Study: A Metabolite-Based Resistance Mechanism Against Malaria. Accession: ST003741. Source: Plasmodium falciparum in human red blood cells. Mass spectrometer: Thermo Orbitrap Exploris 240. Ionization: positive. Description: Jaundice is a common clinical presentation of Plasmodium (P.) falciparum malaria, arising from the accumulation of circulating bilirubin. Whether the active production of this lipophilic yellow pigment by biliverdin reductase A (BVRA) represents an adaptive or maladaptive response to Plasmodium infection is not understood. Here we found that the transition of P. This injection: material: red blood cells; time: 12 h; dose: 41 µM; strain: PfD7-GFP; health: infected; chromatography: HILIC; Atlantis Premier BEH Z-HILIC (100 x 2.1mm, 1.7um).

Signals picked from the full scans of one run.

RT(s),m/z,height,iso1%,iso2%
745,799.3687,9.4e4,-,-
746,278.0801,5.0e5,11,-
746,797.1588,2.6e5,-,-
746,759.5019,1.0e5,-,-
746,889.7035,7.6e4,-,-
746,371.0357,6.7e4,-,-
750,194.1172,3.2e5,-,-
750,799.2111,8.0e4,-,-
751,240.1802,1.5e5,-,-
752,799.2635,7.0e4,-,-
755,274.1029,1.3e5,-,-
755,191.0659,8.0e4,-,-
759,796.7897,8.5e4,-,-
761,276.1186,4.1e5,11,-
763,799.2643,8.8e4,-,-
763,799.8395,6.8e4,-,-
765,171.1489,2.8e5,11,-
765,840.5539,6.7e4,-,-
766,757.1507,1.0e5,-,-
766,799.1575,8.3e4,-,-
767,213.0900,1.3e5,-,-
767,243.1574,1.1e5,-,-
768,103.1227,8.2e4,-,-
769,840.1086,7.9e4,-,-
769,263.0870,6.7e4,-,-
771,114.0547,1.2e5,-,-
772,799.2109,1.0e5,-,-
772,843.8340,9.3e4,56,-
772,798.2618,8.5e4,-,-
773,798.1049,7.5e4,-,-
773,219.1335,7.4e4,-,-
774,244.1651,2.5e5,13,-
774,891.1179,2.1e5,-,-
774,841.7229,1.0e5,-,-
774,891.9982,8.9e4,-,-
776,74.0976,9.6e4,-,-
776,759.4505,9.0e4,-,-
776,374.3008,1.1e5,-,-
778,142.0261,5.6e5,-,-
778,614.6807,1.6e5,-,-
778,298.0964,1.6e5,-,-
778,615.0150,8.6e4,-,-
778,730.5490,8.0e4,-,-
779,796.8427,1.9e5,-,-
779,260.0526,9.4e4,-,-
780,495.1008,2.1e5,16,-
780,344.0653,8.9e4,-,-
781,757.1496,1.5e5,-,-
781,70.0650,1.5e5,-,-
781,889.7639,9.6e4,-,-
781,837.9933,8.7e4,-,-
781,843.4990,8.5e4,133,-
781,795.9467,7.3e4,-,-
781,796.1586,6.7e4,-,-
782,893.2356,1.4e5,-,-
782,759.5531,1.3e5,-,-
782,805.5275,1.2e5,-,-
782,647.2302,1.2e5,-,-
782,852.1386,1.1e5,-,-
782,843.3874,9.7e4,-,-
782,849.1095,7.3e4,-,-
782,759.4017,6.8e4,-,-
783,721.3343,1.6e5,-,-
783,614.3463,1.5e5,-,-
783,796.7892,1.3e5,-,-
783,300.2011,1.3e5,-,-
783,851.9716,8.2e4,180,-
784,757.3013,2.6e5,-,-
784,757.2015,2.5e5,-,-
784,799.3160,1.9e5,-,-
784,759.3502,1.8e5,-,-
784,798.0523,1.8e5,-,-
784,779.6082,1.6e5,-,-
784,779.5167,1.4e5,-,-
784,213.0744,1.3e5,-,-
784,757.0506,1.1e5,-,-
784,846.7745,1.1e5,-,-
784,797.5271,1.1e5,-,-
784,892.2914,1.1e5,-,-
784,847.0552,8.8e4,-,-
784,843.3334,8.6e4,196,-
784,371.2119,7.5e4,-,-
784,166.0859,7.3e4,-,-
784,344.2273,7.2e4,-,-
784,604.9724,6.6e4,-,-
785,116.0704,5.9e5,-,-
785,841.5005,5.4e5,-,-
785,158.0921,4.5e5,-,-
785,197.1005,4.2e5,-,-
785,796.9478,4.0e5,-,-
785,757.4008,3.6e5,-,-
785,180.1353,3.6e5,-,-
785,295.0773,3.1e5,-,-
785,796.8952,2.8e5,-,-
785,757.3503,2.3e5,-,-
785,157.1081,2.2e5,-,-
785,843.7222,2.2e5,-,-
785,799.2631,2.0e5,-,-
785,846.6648,1.7e5,78,-
785,843.5563,1.5e5,-,-
